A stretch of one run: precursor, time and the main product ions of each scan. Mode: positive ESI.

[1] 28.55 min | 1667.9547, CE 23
(893.2684, 100)|(281.9962, 85)|(265.7597, 78)|(1133.5103, 77)|(339.1025, 75)|(394.6230, 68)|(270.8732, 67)|(196.7939, 64)

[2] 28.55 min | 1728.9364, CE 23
(197.5878, 100)|(671.7827, 93)|(675.4965, 88)|(989.6119, 84)|(300.4753, 83)|(1014.9893, 81)|(1553.3210, 80)|(247.1187, 79)|(273.4588, 76)|(369.9032, 75)

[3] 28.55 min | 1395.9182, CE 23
(215.0614, 100)|(182.8404, 100)|(293.7697, 90)|(285.8823, 85)|(649.4178, 85)

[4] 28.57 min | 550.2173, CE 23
(148.9765, 100)|(510.6838, 94)|(203.0712, 90)|(133.0599, 88)

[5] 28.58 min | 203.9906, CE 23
(203.9912, 100)|(194.1055, 12)|(151.0774, 11)

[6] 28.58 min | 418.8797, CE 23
(202.0889, 100)|(65.0012, 65)|(175.9061, 61)|(218.7483, 52)

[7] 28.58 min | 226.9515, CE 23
(223.6992, 100)|(139.4103, 91)|(64.1557, 89)|(205.6947, 85)|(113.5312, 85)|(127.2835, 83)|(140.2703, 82)|(119.6461, 81)|(130.8053, 79)

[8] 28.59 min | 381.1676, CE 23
(381.1670, 100)|(312.8636, 7)|(375.0561, 6)|(115.1433, 6)

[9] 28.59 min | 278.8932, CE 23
(266.0040, 100)|(62.9158, 100)|(78.0318, 89)|(119.8717, 85)|(99.0513, 79)

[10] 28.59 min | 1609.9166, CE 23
(935.6490, 100)|(186.3147, 92)|(844.4696, 86)|(1248.4630, 85)|(1172.2396, 82)|(160.5317, 81)|(405.1106, 81)|(284.6323, 80)|(477.4263, 79)|(181.8647, 79)

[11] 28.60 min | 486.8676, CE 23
(469.1783, 100)|(484.4700, 89)|(400.6918, 84)|(281.7664, 80)|(57.9059, 74)

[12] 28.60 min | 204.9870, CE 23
(204.9871, 100)|(88.9781, 18)|(138.9641, 9)

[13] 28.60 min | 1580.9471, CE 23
(202.0887, 100)|(1372.1781, 65)|(761.2896, 64)|(277.5782, 52)|(203.5650, 52)|(489.7764, 48)|(201.0704, 47)

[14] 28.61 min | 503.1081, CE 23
(299.0615, 100)|(415.0365, 65)|(359.0275, 51)|(149.0453, 45)|(281.0514, 35)|(91.0572, 29)|(456.2165, 29)|(75.9780, 27)|(482.8870, 27)|(195.9285, 26)

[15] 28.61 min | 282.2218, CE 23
(282.2213, 100)|(70.7234, 26)|(75.5580, 26)|(65.3052, 24)|(106.8567, 23)

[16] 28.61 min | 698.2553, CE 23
(295.1039, 100)|(239.0952, 74)|(369.1231, 67)|(221.0847, 46)|(219.0564, 43)|(88.9782, 41)|(526.2479, 35)|(177.9929, 34)|(326.7179, 33)|(90.9770, 33)

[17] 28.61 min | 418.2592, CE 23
(182.1794, 100)|(53.0392, 94)|(228.7999, 92)|(118.8406, 91)|(87.8671, 89)

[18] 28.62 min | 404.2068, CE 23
(202.0889, 100)|(136.1094, 58)|(395.3164, 53)|(62.9252, 52)|(299.9663, 50)|(58.0150, 48)

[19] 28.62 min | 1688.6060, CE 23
(237.1926, 100)|(1298.3510, 100)|(609.9529, 94)|(281.6754, 92)|(1172.9860, 84)|(1443.7782, 83)|(513.0547, 83)|(280.8902, 73)

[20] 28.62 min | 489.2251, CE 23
(489.2257, 100)|(418.9935, 13)|(184.1004, 12)|(81.9066, 12)|(355.8615, 12)|(340.2636, 11)|(465.5309, 11)|(109.9626, 11)|(214.8295, 11)|(271.7529, 11)

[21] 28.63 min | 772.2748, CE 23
(80.9479, 100)|(150.8282, 82)|(299.0287, 81)|(365.6515, 75)|(714.5049, 74)|(646.5269, 74)|(127.1449, 73)|(140.1191, 70)|(546.8972, 70)

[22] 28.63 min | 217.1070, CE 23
(217.1066, 100)|(155.0704, 26)|(92.9385, 21)

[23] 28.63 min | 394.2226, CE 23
(92.0561, 100)|(114.8415, 97)|(341.7628, 91)|(177.7848, 87)|(118.9342, 86)|(116.9990, 86)|(82.0502, 80)

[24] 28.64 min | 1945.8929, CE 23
(559.5740, 100)|(332.6757, 99)|(247.6933, 94)|(965.0390, 87)|(225.5394, 87)|(333.5499, 86)|(158.1909, 86)|(312.5508, 86)|(1644.5905, 83)|(286.6317, 83)

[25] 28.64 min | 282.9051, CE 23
(202.0658, 100)|(172.1229, 75)|(125.1228, 68)|(130.8270, 68)|(69.0359, 67)

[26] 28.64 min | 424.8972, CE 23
(412.1356, 100)|(94.0272, 92)|(62.0871, 90)|(88.8721, 86)|(68.9443, 82)|(208.7934, 80)|(130.9168, 78)|(74.0593, 75)

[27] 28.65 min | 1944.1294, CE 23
(202.0658, 100)|(1042.9825, 83)|(1834.7928, 83)|(1033.3081, 81)|(313.8445, 74)|(186.4687, 68)|(276.7697, 68)|(283.4950, 64)

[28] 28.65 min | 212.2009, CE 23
(212.2009, 100)|(88.1489, 20)|(112.3630, 19)|(61.5727, 19)|(83.3331, 19)|(113.5328, 18)|(74.7074, 18)|(133.6669, 18)|(72.5651, 17)|(105.0217, 16)

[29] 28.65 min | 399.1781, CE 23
(399.1776, 100)|(202.0659, 5)|(196.8417, 2)|(261.2484, 2)

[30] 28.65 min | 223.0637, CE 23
(223.0636, 100)|(192.1226, 18)|(102.1053, 15)|(138.9957, 15)|(111.8479, 14)

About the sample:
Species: Homo sapiens
Acquired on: Thermo Orbitrap Exploris 240
Time: 48 hours post infection
Material: cultured fibroblast cells
Treatment: HCMV infection (TB40/E-GFP)
Strain: HFF-hTERT fibroblasts
Run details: chromatography: Reversed phase; Phenomenex Kinetex C18 (100 x 2.1mm,2.6um); sample source: Primary human fibroblast cells (HFF)
Dataset: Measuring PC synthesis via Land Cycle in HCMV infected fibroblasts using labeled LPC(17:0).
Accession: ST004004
